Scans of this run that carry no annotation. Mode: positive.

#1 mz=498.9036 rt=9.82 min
87.045 55; 90.977 107; 122.985 51; 156.993 48; 158.964 266; 190.902 46; 204.111 49; 226.952 999
227.936 41; 294.950 109; 314.957 53; 362.922 92; 374.986 70; 416.976 41; 454.968 42; 463.143 44
495.604 56; 496.328 53

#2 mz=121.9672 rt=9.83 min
120.963 27; 121.072 32; 121.966 999; 122.072 87; 122.097 120

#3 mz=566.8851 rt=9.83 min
90.945 104; 90.974 234; 158.963 519; 162.998 92; 200.946 130; 212.898 104; 226.954 999; 233.087 89
284.814 85; 294.932 177; 310.316 187; 312.335 139; 327.963 85; 330.875 95; 362.926 316; 418.879 107
430.916 351; 431.869 89

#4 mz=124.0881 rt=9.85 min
83.059 13; 84.064 8; 96.076 8; 124.087 999

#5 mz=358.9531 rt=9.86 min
90.976 954; 123.042 466; 135.001 444; 184.886 599; 188.912 821; 190.912 821; 222.976 865; 223.978 644
233.019 532; 234.023 488; 242.849 422; 244.850 799; 298.977 577; 310.941 488; 316.117 466; 356.242 466
357.200 999; 357.259 488

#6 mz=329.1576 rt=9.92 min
90.976 999; 158.964 294; 165.119 58; 176.972 51; 181.037 72; 187.226 75; 195.099 86; 207.133 119
209.986 47; 217.881 49; 233.872 61; 240.267 51; 260.957 47; 261.069 70; 265.244 51; 281.889 54
323.958 65; 329.155 189

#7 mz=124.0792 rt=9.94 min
83.058 999; 107.060 950

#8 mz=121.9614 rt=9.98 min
121.967 999; 122.071 63; 122.091 38

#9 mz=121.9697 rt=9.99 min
121.965 999; 122.069 94; 122.086 62; 122.103 68

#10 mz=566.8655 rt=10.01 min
90.976 425; 115.074 68; 158.964 475; 200.947 70; 226.951 999; 230.027 78; 264.278 89; 282.283 175
294.942 164; 295.946 89; 362.922 282; 363.926 73; 430.914 243; 431.930 70; 497.021 73; 498.286 78
541.012 91; 564.515 70

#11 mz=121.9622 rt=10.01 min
105.072 39; 110.914 81; 121.965 999

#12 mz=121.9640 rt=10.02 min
121.078 75; 121.966 999; 122.060 66; 122.077 238; 122.097 233

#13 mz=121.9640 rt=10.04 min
120.986 45; 121.966 999; 122.096 156

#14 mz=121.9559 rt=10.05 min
95.061 787; 105.071 999

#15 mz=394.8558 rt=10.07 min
90.976 457; 92.924 49; 116.984 35; 119.084 35; 120.986 37; 158.964 505; 159.970 35; 163.068 42
189.004 44; 207.951 39; 217.009 47; 226.951 999; 278.994 40; 280.101 46; 304.206 46; 327.227 37
393.222 65; 393.262 70

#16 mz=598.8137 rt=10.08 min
90.975 220; 129.987 59; 158.967 206; 175.035 61; 200.954 61; 226.951 999; 276.941 63; 294.936 109
331.902 59; 362.924 269; 363.934 107; 413.027 61; 430.920 111; 435.203 63; 436.921 73; 487.394 85
504.950 77; 596.878 69

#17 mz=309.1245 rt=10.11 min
80.945 261; 90.977 323; 142.996 415; 172.977 492; 173.986 292; 175.038 999; 176.997 261; 185.890 323
226.948 308; 239.963 246; 251.164 292; 259.172 492; 263.969 461; 264.947 292

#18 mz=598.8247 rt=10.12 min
158.962 171; 200.951 74; 226.951 999; 258.890 47; 290.955 44; 294.945 93; 295.155 47; 297.959 57
326.974 46; 336.942 88; 362.927 421; 385.929 49; 430.910 153; 508.054 44; 554.872 52; 556.949 44
595.404 69; 596.364 84

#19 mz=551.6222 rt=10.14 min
80.950 118; 117.092 131; 123.034 127; 135.002 96; 158.961 118; 216.926 298; 224.108 131; 226.954 180
243.945 228; 296.329 215; 298.351 999; 299.352 329; 324.266 101; 344.857 136; 371.966 101; 415.873 131
416.938 101; 549.793 101

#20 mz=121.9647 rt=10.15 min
98.950 34; 121.965 999

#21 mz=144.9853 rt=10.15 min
121.965 999; 123.965 46; 131.960 135; 133.940 11; 144.982 220

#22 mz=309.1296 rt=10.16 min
86.055 83; 87.977 58; 90.978 144; 109.103 55; 172.980 100; 174.014 58; 235.123 47; 255.109 80
307.119 58; 307.155 78; 309.129 999

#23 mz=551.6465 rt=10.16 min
90.977 253; 158.962 259; 184.891 143; 200.955 136; 226.931 175; 246.931 136; 254.212 182; 298.346 999
298.978 175; 299.355 227; 302.949 143; 383.070 169; 383.132 136; 386.946 227; 478.956 188; 492.982 143
493.991 156; 549.210 175

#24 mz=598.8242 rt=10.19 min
90.976 165; 158.966 250; 178.998 53; 198.957 51; 200.956 53; 226.951 999; 258.899 82; 258.976 57
294.935 112; 336.931 69; 362.872 80; 362.923 192; 395.958 60; 429.005 67; 430.918 172; 504.927 114
549.989 55; 596.595 75

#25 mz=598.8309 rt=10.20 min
90.976 51; 158.964 186; 177.088 55; 226.952 999; 257.031 31; 268.962 45; 294.939 116; 295.014 36
296.993 46; 362.927 281; 364.939 31; 396.939 36; 398.986 51; 430.915 69; 431.910 39; 460.940 39
504.918 46; 595.570 39

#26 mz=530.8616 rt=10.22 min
90.976 284; 120.990 47; 133.971 30; 158.964 320; 200.954 41; 226.951 999; 227.164 28; 227.960 47
263.968 44; 294.892 37; 329.145 32; 362.923 62; 363.905 34; 364.983 28; 388.231 31; 426.962 29
436.942 37; 465.023 40

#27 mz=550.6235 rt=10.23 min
90.974 19; 140.957 16; 158.966 21; 193.025 13; 216.921 15; 226.953 15; 243.943 36; 256.902 16
298.347 95; 317.004 18; 350.123 19; 417.229 14; 480.059 29; 486.202 12; 507.013 15; 548.397 16
548.617 17; 550.630 999

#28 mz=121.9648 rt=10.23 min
120.992 60; 121.965 999; 122.059 83; 122.095 40

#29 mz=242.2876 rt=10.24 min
85.046 27; 85.102 21; 90.977 22; 95.006 16; 107.898 16; 185.101 17; 208.886 20; 224.101 28
225.173 16; 227.892 19; 242.286 999

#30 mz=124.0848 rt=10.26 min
82.936 10; 83.060 18; 84.039 8; 84.061 9; 107.062 9; 124.086 999

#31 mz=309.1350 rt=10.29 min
90.980 56; 107.967 89; 140.978 41; 142.085 41; 172.980 87; 174.943 39; 175.031 79; 240.907 100
242.918 31; 263.094 33; 270.277 35; 307.210 60; 309.131 999

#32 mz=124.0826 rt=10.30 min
80.052 510; 83.060 999; 84.054 383; 84.067 638; 121.962 404

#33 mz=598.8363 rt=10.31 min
90.976 225; 153.965 79; 158.964 429; 189.013 84; 195.969 98; 226.950 999; 227.955 125; 294.940 110
329.222 81; 331.953 79; 362.924 343; 368.960 115; 395.010 86; 413.713 84; 418.952 77; 430.906 146
504.937 89; 532.994 79

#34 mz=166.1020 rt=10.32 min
80.943 119; 84.042 63; 107.060 83; 121.078 79; 124.087 999; 125.083 436; 148.087 131; 148.105 127

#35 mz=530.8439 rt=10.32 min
90.976 136; 158.964 352; 170.031 43; 226.953 999; 227.958 41; 247.061 38; 256.949 34; 268.994 44
294.964 50; 341.212 45; 362.966 48; 372.975 34; 396.072 32; 403.305 47; 416.952 32; 457.228 32
462.971 40; 492.269 32

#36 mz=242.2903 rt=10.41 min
85.101 201; 90.977 55; 107.967 68; 125.979 44; 158.965 62; 174.973 35; 175.956 38; 176.035 33
198.227 33; 242.287 999

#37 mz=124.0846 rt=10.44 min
83.058 6; 84.043 9; 124.087 999

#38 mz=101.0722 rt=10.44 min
80.998 80; 101.070 999

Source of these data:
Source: Homo sapiens
Instrument: impact
Material: feces
Method: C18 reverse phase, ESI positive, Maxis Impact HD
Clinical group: healthy
Extract: ethanol-water (9:1)
Time: day 6
Study: Malawi Legume Study
Keywords: Stool, metabolomics
Accession: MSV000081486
